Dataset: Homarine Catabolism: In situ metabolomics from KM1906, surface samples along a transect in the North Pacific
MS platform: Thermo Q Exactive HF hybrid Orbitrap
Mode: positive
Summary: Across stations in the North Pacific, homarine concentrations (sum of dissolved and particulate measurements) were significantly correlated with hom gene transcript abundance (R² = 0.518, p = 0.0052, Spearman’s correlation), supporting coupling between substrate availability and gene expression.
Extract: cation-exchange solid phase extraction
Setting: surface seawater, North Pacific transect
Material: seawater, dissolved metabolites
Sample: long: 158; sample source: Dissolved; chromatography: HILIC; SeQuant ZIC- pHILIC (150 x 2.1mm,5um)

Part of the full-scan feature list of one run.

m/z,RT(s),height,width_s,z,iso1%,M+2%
136.022,505,8.5e4,18,-,-,-
156.051,505,6.4e4,19,-,-,-
136.039,505,5.6e4,11,-,-,-
176.092,505,3.9e4,22,-,-,-
191.164,505,3.3e4,35,-,-,-
358.201,505,3.2e4,9,-,-,-
324.217,505,2.8e4,6,-,-,-
228.143,505,2.7e4,18,-,-,-
160.023,505,2.7e4,9,-,-,-
139.112,505,2.1e4,14,-,-,-
202.061,505,2.1e4,33,-,-,-
127.075,505,1.9e4,21,-,-,-
218.062,506,8.4e4,14,-,-,-
193.010,506,7.3e4,14,-,-,-
286.148,506,4.8e4,16,-,-,-
276.128,506,4.4e4,12,-,-,-
353.936,506,3.1e4,55,-,-,-
294.076,506,2.9e4,33,-,-,-
186.196,506,2.8e4,45,-,-,-
101.108,506,2.7e4,104,-,-,-
184.072,506,2.6e4,25,-,-,-
149.100,506,2.6e4,24,-,-,-
208.181,506,2.6e4,18,-,-,-
356.279,506,2.3e4,51,-,-,-
151.097,506,2.3e4,34,-,-,-
163.110,506,2.1e4,13,-,-,-
261.143,506,2.0e4,7,-,-,-
390.964,506,2.0e4,6,-,-,-
262.144,506,1.7e4,13,-,-,-
154.057,507,1.1e5,18,-,-,-
313.143,507,8.1e4,302,-,-,-
107.049,507,6.6e4,28,-,-,-
258.117,507,6.6e4,17,-,-,-
189.066,507,4.5e4,23,-,-,-
343.295,507,4.4e4,53,-,-,-
108.045,507,4.2e4,18,-,-,-
123.040,507,4.0e4,47,-,-,-
199.018,507,3.6e4,16,-,-,-
331.083,507,3.5e4,14,-,-,-
251.223,507,2.8e4,84,-,-,-
